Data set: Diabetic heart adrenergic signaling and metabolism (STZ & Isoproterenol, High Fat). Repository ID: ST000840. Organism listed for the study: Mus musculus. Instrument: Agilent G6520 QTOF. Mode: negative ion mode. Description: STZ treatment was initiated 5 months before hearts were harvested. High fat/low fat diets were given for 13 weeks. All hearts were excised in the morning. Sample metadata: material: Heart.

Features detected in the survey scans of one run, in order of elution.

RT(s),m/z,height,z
1590,542.297,8.4e2,-
1590,734.376,8.4e2,-
1590,578.305,8.0e2,-
1591,714.369,1.5e3,-
1591,717.381,1.5e3,-
1591,655.353,1.5e3,-
1591,505.281,1.4e3,-
1591,516.293,1.3e3,-
1591,771.385,1.3e3,-
1591,712.362,1.3e3,-
1591,564.332,1.2e3,-
1591,530.302,1.2e3,-
1591,606.332,1.1e3,-
1591,627.340,1.1e3,-
1591,827.430,1.1e3,-
1591,648.353,1.0e3,-
1591,747.383,9.9e2,-
1591,549.289,9.7e2,-
1591,724.356,9.3e2,-
1591,688.359,9.2e2,-
1591,417.262,9.2e2,-
1591,544.296,9.1e2,-
1591,588.321,8.6e2,-
1591,828.418,8.4e2,-
1591,760.379,7.9e2,-
1591,571.292,7.5e2,-
1591,762.405,7.3e2,-
1591,512.157,6.9e2,-
1592,651.361,1.2e3,-
1592,472.259,1.2e3,-
1592,491.276,1.2e3,-
1592,718.374,1.2e3,-
1592,810.420,1.2e3,-
1592,731.368,1.2e3,1
1592,589.352,1.2e3,-
1592,786.384,1.0e3,-
1592,602.324,1.0e3,-
1592,799.422,1.0e3,-
1592,217.104,9.4e2,-
1592,744.382,9.0e2,-
1592,853.427,8.9e2,-
1592,825.415,8.8e2,-
1593,712.351,1.5e3,-
1593,783.412,1.5e3,-
1593,477.279,1.5e3,-
1593,716.385,1.4e3,-
1593,444.246,1.4e3,-
1593,667.341,1.3e3,-
1593,811.416,1.3e3,-
1593,781.409,1.3e3,-
1593,530.317,1.3e3,-
1593,669.358,1.1e3,-
1593,857.420,1.1e3,1
1593,766.399,1.1e3,-
1593,839.420,1.1e3,-
1593,774.382,9.6e2,-
1593,796.407,9.6e2,-
1593,798.412,9.1e2,-
1593,573.320,8.5e2,-
1594,404.234,1.5e3,-
1594,723.366,1.4e3,-
1594,740.383,1.4e3,-
1594,769.373,1.3e3,1
1594,783.401,1.3e3,1
1594,751.366,1.3e3,-
1594,738.364,1.3e3,-
1594,680.356,1.2e3,-
1594,620.338,1.2e3,-
1594,660.356,1.1e3,-
1594,721.364,1.1e3,-
1594,779.389,1.1e3,-
1594,837.416,1.1e3,-
1594,759.380,1.1e3,-
1594,829.406,1.0e3,-
1594,768.392,1.0e3,-
1594,613.327,9.9e2,-
1594,704.382,9.8e2,-
1594,795.403,9.8e2,-
1594,851.414,9.6e2,-
1594,610.340,9.6e2,-
1594,192.073,9.5e2,-
1594,822.400,9.3e2,-
1594,835.418,9.0e2,-
1594,886.453,8.9e2,-
1594,901.441,8.9e2,1
1594,500.279,8.6e2,-
1594,841.414,8.4e2,-
1594,891.431,7.8e2,-
1594,937.440,7.2e2,-
1595,710.350,1.5e3,-
1595,743.374,1.4e3,-
1595,504.305,1.4e3,-
1595,819.403,1.3e3,-
1595,687.365,1.2e3,-
1595,693.349,1.2e3,-
1595,639.336,1.2e3,1
1595,849.427,1.1e3,-
1595,777.382,1.1e3,-
1595,812.418,1.1e3,-
1595,813.406,1.1e3,1
